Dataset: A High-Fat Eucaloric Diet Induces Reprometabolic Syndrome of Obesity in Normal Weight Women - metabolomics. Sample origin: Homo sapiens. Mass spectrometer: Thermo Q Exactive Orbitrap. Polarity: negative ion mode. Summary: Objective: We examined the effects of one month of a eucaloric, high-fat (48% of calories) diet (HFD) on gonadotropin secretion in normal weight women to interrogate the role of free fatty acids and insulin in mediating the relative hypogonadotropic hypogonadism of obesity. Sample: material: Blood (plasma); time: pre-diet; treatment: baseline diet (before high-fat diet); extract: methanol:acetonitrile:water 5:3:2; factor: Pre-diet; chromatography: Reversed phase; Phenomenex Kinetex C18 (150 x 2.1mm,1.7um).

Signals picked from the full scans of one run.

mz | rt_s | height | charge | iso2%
116.927 | 3 | 8.5e6 | - | -
94.979 | 6 | 3.3e6 | - | -
94.979 | 8 | 2.6e6 | - | -
94.979 | 14 | 2.7e6 | - | -
116.927 | 16 | 9.2e6 | - | -
94.979 | 16 | 3.4e6 | - | -
83.024 | 16 | 2.1e6 | - | -
103.014 | 16 | 7.7e5 | - | -
86.023 | 16 | 4.5e5 | - | -
94.979 | 20 | 2.1e6 | - | -
94.979 | 21 | 3.1e6 | - | -
116.927 | 22 | 7.8e6 | - | -
116.927 | 26 | 8.2e6 | - | -
117.927 | 26 | 9.5e5 | - | -
94.979 | 27 | 3.1e6 | - | -
348.001 | 28 | 3.3e7 | - | -
173.496 | 28 | 1.4e7 | - | -
344.006 | 28 | 7.9e6 | 1 | 1
696.013 | 28 | 1.1e6 | - | -
697.011 | 28 | 1.1e6 | 1 | 24
172.000 | 28 | 7.9e5 | 2 | -
640.094 | 28 | 4.8e5 | - | -
171.498 | 29 | 8.0e6 | 1 | -
342.998 | 29 | 1.3e6 | - | -
695.015 | 29 | 6.1e5 | - | -
299.008 | 29 | 4.6e5 | - | -
513.021 | 29 | 4.8e5 | 2 | -
347.003 | 29 | 3.8e7 | - | -
173.995 | 29 | 1.9e7 | 2 | -
348.998 | 29 | 1.5e7 | 1 | 14
174.994 | 29 | 2.9e6 | 2 | -
258.016 | 29 | 2.0e6 | 1 | 42
503.036 | 29 | 1.8e6 | 2 | -
302.006 | 29 | 1.4e6 | - | -
677.041 | 29 | 1.4e6 | 1 | 57
338.017 | 29 | 7.4e5 | 2 | -
512.022 | 29 | 5.3e5 | 2 | -
668.055 | 29 | 4.9e5 | 2 | -
172.997 | 30 | 5.4e7 | - | -
329.532 | 30 | 2.9e6 | - | -
659.069 | 30 | 2.0e6 | 1 | -
494.049 | 30 | 1.8e6 | 2 | -
329.031 | 30 | 5.5e7 | 1 | 2
173.499 | 30 | 4.2e6 | - | -
165.009 | 30 | 2.5e6 | 2 | -
284.033 | 30 | 2.1e6 | 1 | -
168.005 | 30 | 9.6e5 | 2 | -
183.516 | 30 | 5.4e5 | - | -
164.010 | 30 | 4.8e8 | 2 | -
173.995 | 30 | 2.0e7 | 2 | -
166.007 | 30 | 1.0e7 | 2 | -
164.510 | 30 | 3.0e6 | - | -
86.023 | 30 | 1.3e6 | - | -
175.993 | 30 | 1.1e6 | - | -
333.024 | 30 | 1.0e6 | 1 | -
321.004 | 30 | 7.1e5 | - | -
622.125 | 30 | 6.4e5 | - | -
304.001 | 30 | 6.3e5 | - | -
100.039 | 30 | 4.9e5 | - | -
130.032 | 30 | 4.7e5 | - | -
145.037 | 31 | 6.6e7 | 1 | -
123.042 | 31 | 1.9e7 | 1 | -
145.539 | 31 | 7.9e6 | 1 | -
143.081 | 31 | 4.0e6 | 1 | -
114.055 | 31 | 3.1e6 | 1 | -
158.105 | 31 | 2.7e6 | 1 | -
187.072 | 31 | 1.9e6 | 1 | -
123.543 | 31 | 1.8e6 | - | -
272.065 | 31 | 1.3e6 | - | -
202.095 | 31 | 1.3e6 | - | -
116.034 | 31 | 9.0e5 | - | -
157.522 | 31 | 6.6e5 | 2 | -
291.084 | 31 | 2.7e8 | 1 | 2
96.959 | 31 | 2.2e7 | - | -
112.936 | 31 | 1.5e6 | - | -
98.954 | 31 | 1.1e6 | - | -
176.001 | 31 | 1.1e6 | - | -
583.174 | 31 | 8.6e5 | 1 | -
101.047 | 31 | 8.2e5 | - | -
158.045 | 31 | 8.1e5 | - | -
88.039 | 31 | 6.6e5 | - | -
160.024 | 31 | 5.2e5 | - | -
156.022 | 31 | 6.5e7 | 2 | -
313.053 | 31 | 2.8e7 | 1 | 14
191.019 | 31 | 1.6e7 | 1 | 2
389.051 | 31 | 9.9e6 | 1 | 3
215.067 | 31 | 9.0e6 | 1 | 1
157.021 | 31 | 8.3e6 | 1 | -
261.073 | 31 | 5.8e6 | 1 | -
233.078 | 31 | 5.1e6 | 1 | -
621.121 | 31 | 2.5e6 | - | -
289.068 | 31 | 2.4e6 | 1 | 77
319.008 | 31 | 2.3e6 | 1 | -
201.088 | 31 | 2.3e6 | 1 | -
353.011 | 31 | 2.0e6 | - | -
636.086 | 31 | 1.6e6 | 1 | -
643.090 | 31 | 1.3e6 | 1 | 21
426.996 | 31 | 1.3e6 | 1 | -
247.094 | 31 | 1.2e6 | - | -
86.023 | 31 | 1.1e6 | - | -
352.997 | 31 | 1.1e6 | 1 | 33
72.771 | 31 | 7.6e5 | - | -
268.055 | 31 | 6.9e5 | - | -
639.095 | 31 | 6.4e5 | - | -
173.008 | 31 | 6.3e5 | - | -
351.998 | 31 | 6.2e5 | - | -
185.056 | 31 | 6.0e5 | - | -
141.066 | 31 | 5.6e5 | - | -
605.144 | 31 | 5.6e5 | 1 | -
111.007 | 31 | 5.4e5 | - | -
245.078 | 31 | 4.8e5 | - | -
129.018 | 31 | 4.7e5 | - | -
105.018 | 31 | 4.6e5 | - | -
194.927 | 31 | 4.6e5 | - | -
231.062 | 31 | 4.5e5 | - | -
672.063 | 32 | 1.2e6 | 1 | 23
427.009 | 33 | 1.7e6 | 1 | -
70.945 | 33 | 7.6e5 | - | -
87.971 | 33 | 6.7e5 | - | -
365.004 | 33 | 5.4e5 | 1 | 12
411.031 | 33 | 5.0e5 | 1 | -
96.968 | 33 | 1.4e7 | - | -
144.869 | 33 | 8.7e5 | - | -
146.866 | 33 | 8.6e5 | - | -
130.956 | 33 | 8.2e5 | - | -
477.950 | 33 | 6.7e5 | 1 | 28
132.945 | 33 | 3.9e6 | - | -
134.942 | 33 | 1.3e6 | - | -
78.958 | 33 | 1.3e6 | - | -
300.005 | 33 | 4.4e5 | - | -
359.990 | 33 | 1.0e6 | 1 | -
343.995 | 34 | 1.3e8 | 1 | 2
379.972 | 34 | 1.1e7 | 1 | 30
342.000 | 34 | 8.3e6 | 1 | -
80.973 | 34 | 6.6e5 | - | -
96.968 | 34 | 1.2e7 | - | -
132.029 | 34 | 5.6e6 | - | -
89.023 | 34 | 5.3e6 | - | -
128.034 | 34 | 2.1e6 | 1 | -
142.972 | 34 | 2.0e6 | - | -
140.975 | 34 | 1.9e6 | - | -
195.976 | 34 | 1.9e6 | - | -
203.067 | 34 | 1.7e6 | - | -
146.045 | 34 | 1.7e6 | 1 | -
70.945 | 34 | 1.6e6 | - | -
193.978 | 34 | 1.6e6 | - | -
87.971 | 34 | 1.3e6 | - | -
103.014 | 34 | 1.2e6 | - | -
72.942 | 34 | 1.2e6 | - | -
197.973 | 34 | 9.6e5 | - | -
89.968 | 34 | 8.3e5 | - | -
377.976 | 34 | 6.7e5 | 1 | -
288.998 | 34 | 6.6e5 | - | -
301.983 | 34 | 6.5e5 | - | -
248.979 | 34 | 6.1e5 | - | -
144.969 | 34 | 5.5e5 | - | -
303.980 | 34 | 5.5e5 | - | -
80.915 | 34 | 5.0e5 | - | -
78.917 | 34 | 4.8e5 | - | -
197.807 | 34 | 1.6e6 | - | -
160.841 | 34 | 1.1e6 | - | -
195.810 | 34 | 1.1e6 | - | -
162.838 | 34 | 1.1e6 | 1 | 46
94.924 | 34 | 9.5e5 | - | -
199.804 | 34 | 8.1e5 | - | -
100.998 | 34 | 4.6e5 | - | -
89.023 | 35 | 1.4e7 | - | -
183.015 | 35 | 3.7e6 | 1 | -
92.927 | 35 | 1.3e6 | - | -
174.839 | 35 | 7.4e5 | - | -
172.842 | 35 | 7.2e5 | - | -
162.842 | 35 | 6.4e5 | - | -
130.888 | 35 | 5.9e5 | 1 | 33
128.891 | 35 | 5.3e5 | - | -
154.927 | 35 | 4.7e5 | - | -
153.868 | 35 | 3.7e6 | - | -
87.007 | 35 | 2.7e6 | 1 | -
155.865 | 35 | 2.4e6 | - | -
202.997 | 35 | 8.0e5 | - | -
289.996 | 35 | 7.4e5 | - | -
437.931 | 35 | 5.6e5 | - | -
154.868 | 35 | 4.6e5 | - | -
167.020 | 35 | 4.5e7 | 1 | -
103.039 | 35 | 2.2e6 | 1 | -
335.050 | 35 | 1.9e6 | - | -
98.023 | 35 | 1.0e6 | - | -
243.968 | 35 | 9.3e5 | - | -
75.007 | 35 | 9.1e5 | - | -
72.992 | 35 | 8.6e5 | - | -
113.034 | 35 | 7.4e5 | - | -
68.013 | 35 | 7.1e5 | - | -
168.018 | 35 | 6.8e5 | - | -
109.039 | 35 | 6.8e5 | 1 | -
115.050 | 35 | 6.6e5 | - | -
86.023 | 35 | 5.9e5 | - | -
296.038 | 35 | 5.6e5 | - | -
401.954 | 35 | 4.7e5 | - | -
89.023 | 36 | 3.4e7 | 1 | 1
134.893 | 36 | 8.5e6 | - | -
83.024 | 36 | 3.5e6 | - | -
136.891 | 36 | 2.5e6 | - | -
175.072 | 36 | 1.6e6 | 1 | -
171.946 | 36 | 1.0e6 | - | -
135.894 | 36 | 8.6e5 | 1 | 28
97.039 | 36 | 7.2e5 | - | -
141.016 | 36 | 6.7e5 | - | -
157.061 | 36 | 6.5e5 | - | -
132.899 | 36 | 4.5e5 | - | -
92.024 | 36 | 4.5e5 | - | -
224.979 | 36 | 4.4e5 | - | -
197.031 | 36 | 1.2e7 | 1 | -
115.039 | 36 | 4.1e6 | 1 | -
117.054 | 36 | 2.4e6 | 1 | -
171.077 | 36 | 8.0e5 | - | -
239.017 | 37 | 1.7e6 | 1 | 10
191.107 | 37 | 4.8e5 | - | -
131.045 | 38 | 2.4e6 | 1 | -
104.034 | 38 | 1.9e6 | 1 | -
124.006 | 38 | 6.0e6 | 1 | 4
146.064 | 38 | 2.3e6 | 1 | 2
71.012 | 38 | 1.9e6 | 1 | -
128.034 | 38 | 7.6e5 | - | -
432.059 | 38 | 7.1e5 | 1 | -
313.113 | 38 | 4.5e5 | - | -
179.055 | 39 | 4.8e7 | 1 | 1
145.061 | 39 | 4.4e7 | 1 | 1
129.054 | 39 | 2.0e7 | 1 | 1
215.032 | 39 | 1.6e7 | 1 | 32
325.126 | 39 | 1.2e7 | 1 | 2
118.050 | 39 | 7.7e6 | 1 | -
119.034 | 39 | 7.6e6 | 1 | -
113.023 | 39 | 7.3e6 | 1 | -
225.061 | 39 | 7.3e6 | 1 | 5
161.045 | 39 | 6.8e6 | 1 | 1
101.023 | 39 | 6.4e6 | 1 | -
239.077 | 39 | 6.1e6 | 1 | 1
359.120 | 39 | 5.2e6 | 1 | 3
143.034 | 39 | 4.6e6 | 1 | -
298.115 | 39 | 3.2e6 | 1 | -
174.088 | 39 | 2.6e6 | 1 | -
127.050 | 39 | 2.3e6 | 1 | 6
268.104 | 39 | 2.2e6 | 1 | -
74.023 | 39 | 2.1e6 | 1 | -
87.007 | 39 | 2.0e6 | - | -
131.034 | 39 | 1.8e6 | 1 | -
177.040 | 39 | 1.5e6 | 1 | 7
277.033 | 39 | 1.5e6 | 1 | -
149.044 | 39 | 1.4e6 | 1 | -
284.099 | 39 | 1.2e6 | 1 | 7
131.081 | 39 | 9.7e5 | - | -
254.088 | 39 | 8.5e5 | 1 | -
354.152 | 39 | 7.6e5 | 1 | -
309.119 | 39 | 7.4e5 | - | -
466.053 | 39 | 7.4e5 | 1 | -
311.110 | 39 | 7.1e5 | 1 | -
278.982 | 39 | 7.0e5 | - | -
130.050 | 39 | 6.9e5 | - | -
85.028 | 39 | 6.9e5 | - | -
175.024 | 39 | 5.2e5 | - | -
304.071 | 39 | 5.1e5 | - | -
159.029 | 39 | 5.1e5 | - | -
323.110 | 39 | 4.7e5 | - | -
117.018 | 39 | 4.5e5 | - | -
88.039 | 39 | 2.9e6 | 1 | -
178.050 | 39 | 7.1e5 | - | -
83.024 | 40 | 2.3e6 | - | -
294.120 | 40 | 1.1e6 | 1 | -
188.986 | 40 | 9.1e5 | - | -
114.055 | 40 | 1.2e7 | 1 | -
223.082 | 40 | 4.9e6 | 1 | -
163.060 | 40 | 4.6e6 | 1 | 1
209.066 | 40 | 1.6e6 | 1 | -
116.070 | 41 | 2.7e7 | 1 | -
180.066 | 41 | 1.1e7 | 1 | -
112.050 | 41 | 5.6e6 | 1 | -
148.043 | 41 | 1.9e6 | - | -
172.991 | 41 | 1.8e6 | - | -
119.034 | 41 | 1.6e6 | - | -
243.062 | 41 | 1.5e6 | 1 | -
212.002 | 41 | 1.3e6 | - | -
360.131 | 41 | 1.1e6 | 1 | -
187.006 | 41 | 1.0e6 | - | -
296.135 | 41 | 9.2e5 | - | -
128.071 | 41 | 7.6e5 | - | -
146.081 | 41 | 4.8e5 | - | -
130.086 | 41 | 7.7e6 | 1 | -
285.990 | 41 | 3.8e6 | - | -
94.979 | 41 | 2.8e6 | - | -
154.061 | 41 | 2.5e6 | 1 | 2
286.998 | 41 | 1.9e6 | 1 | -
75.007 | 41 | 9.5e5 | - | -
94.979 | 44 | 3.3e6 | - | -
194.905 | 46 | 1.3e6 | - | -
94.979 | 46 | 4.1e6 | - | -
83.024 | 46 | 1.9e6 | - | -
94.979 | 47 | 2.5e6 | - | -
116.927 | 50 | 7.9e6 | - | -
94.979 | 50 | 3.8e6 | - | -
83.024 | 52 | 2.1e6 | - | -
116.927 | 53 | 8.7e6 | - | -
117.927 | 53 | 1.0e6 | - | -
114.933 | 53 | 4.4e5 | - | -
94.979 | 54 | 3.7e6 | - | -
83.024 | 54 | 2.4e6 | - | -
94.979 | 60 | 3.3e6 | - | -
116.927 | 60 | 8.8e6 | - | -
134.893 | 62 | 1.5e6 | - | -
83.024 | 64 | 3.0e6 | - | -
83.024 | 65 | 2.5e6 | - | -
117.927 | 68 | 1.1e6 | 1 | -
94.979 | 68 | 3.6e6 | - | -
97.039 | 68 | 6.2e5 | - | -
116.927 | 70 | 9.3e6 | - | -
94.979 | 70 | 3.8e6 | - | -
172.957 | 70 | 2.0e6 | - | -
164.071 | 70 | 1.4e6 | 1 | -
187.006 | 70 | 9.2e5 | - | -
114.933 | 70 | 4.7e5 | - | -
94.979 | 74 | 3.8e6 | - | -
94.979 | 81 | 3.4e6 | - | -
94.979 | 83 | 4.0e6 | - | -
140.985 | 83 | 6.1e5 | - | -
83.024 | 83 | 2.5e6 | - | -
134.972 | 84 | 5.6e5 | - | -
112.984 | 86 | 2.8e6 | - | -
83.024 | 86 | 2.4e6 | - | -
162.967 | 86 | 1.2e6 | 1 | 4
218.950 | 86 | 6.4e5 | 1 | -
176.983 | 86 | 5.1e5 | - | -
84.989 | 86 | 6.1e5 | - | -
83.024 | 88 | 1.6e6 | - | -
112.984 | 89 | 4.7e6 | - | -
99.005 | 89 | 7.5e5 | 1 | -
194.988 | 89 | 7.5e5 | 1 | -
262.976 | 89 | 6.1e5 | 1 | -
344.980 | 89 | 5.8e5 | 1 | -
141.016 | 92 | 4.2e7 | - | -
181.009 | 92 | 6.8e5 | 1 | -
426.983 | 92 | 4.5e5 | - | -
455.014 | 93 | 2.0e6 | 1 | -
276.992 | 93 | 1.8e6 | 1 | -
358.995 | 93 | 1.8e6 | 1 | -
537.017 | 93 | 1.3e6 | 1 | 5
440.998 | 93 | 1.1e6 | 1 | 2
523.001 | 93 | 8.5e5 | 1 | 3
619.020 | 93 | 7.4e5 | 1 | 6
605.005 | 93 | 5.4e5 | 1 | -
551.033 | 93 | 9.8e5 | 1 | -
633.036 | 93 | 4.8e5 | 1 | 6
469.030 | 95 | 1.9e6 | 1 | 3
305.023 | 95 | 6.6e6 | 1 | 2
223.020 | 95 | 5.7e6 | 1 | 2
291.008 | 95 | 4.5e6 | 1 | 2
387.027 | 95 | 3.8e6 | 1 | 2
373.011 | 95 | 3.5e6 | - | -
209.004 | 95 | 2.5e6 | - | -
485.004 | 95 | 8.4e5 | 1 | 8
470.988 | 95 | 8.3e5 | - | -
552.991 | 95 | 6.4e5 | - | -
567.007 | 95 | 5.3e5 | 1 | 11
634.995 | 95 | 4.5e5 | 1 | 10
141.016 | 96 | 5.2e7 | 1 | -
127.000 | 98 | 1.7e7 | 1 | 1
403.001 | 98 | 1.3e6 | 1 | 8
388.985 | 98 | 1.2e6 | 1 | 6
456.973 | 98 | 4.8e5 | - | -
320.997 | 98 | 1.6e6 | 1 | 6
374.969 | 98 | 5.9e5 | 1 | -
306.982 | 99 | 1.1e6 | - | -
238.994 | 100 | 6.8e5 | 1 | 8
292.966 | 100 | 5.7e5 | 1 | 12
224.978 | 100 | 5.5e5 | 1 | 8
322.956 | 100 | 5.1e5 | 1 | 15
156.990 | 100 | 6.1e6 | 1 | 7
142.974 | 101 | 3.4e6 | 1 | 7
83.024 | 102 | 3.0e6 | - | -
128.958 | 102 | 2.5e6 | 1 | 7
113.034 | 102 | 5.1e5 | 1 | -
112.984 | 103 | 2.6e6 | - | -
188.071 | 103 | 1.5e6 | - | -
115.050 | 103 | 5.7e5 | - | -
178.941 | 103 | 4.9e5 | - | -
224.062 | 104 | 3.3e6 | 2 | -
221.118 | 104 | 9.6e5 | - | -
177.128 | 104 | 8.4e5 | - | -
238.078 | 104 | 1.2e6 | - | -
94.979 | 104 | 2.7e6 | - | -
239.085 | 104 | 7.0e5 | - | -
221.082 | 104 | 4.9e5 | - | -
157.086 | 104 | 4.8e5 | - | -
203.082 | 105 | 9.4e6 | 1 | -
68.013 | 105 | 7.4e5 | 1 | -
271.071 | 105 | 5.5e5 | 1 | -
173.118 | 105 | 4.8e5 | - | -
83.024 | 105 | 4.6e6 | - | -
193.099 | 105 | 5.1e5 | - | -
145.097 | 105 | 4.8e5 | 1 | -
241.087 | 105 | 3.3e6 | 1 | -
97.039 | 105 | 1.1e6 | - | -
254.623 | 105 | 8.5e5 | 2 | -
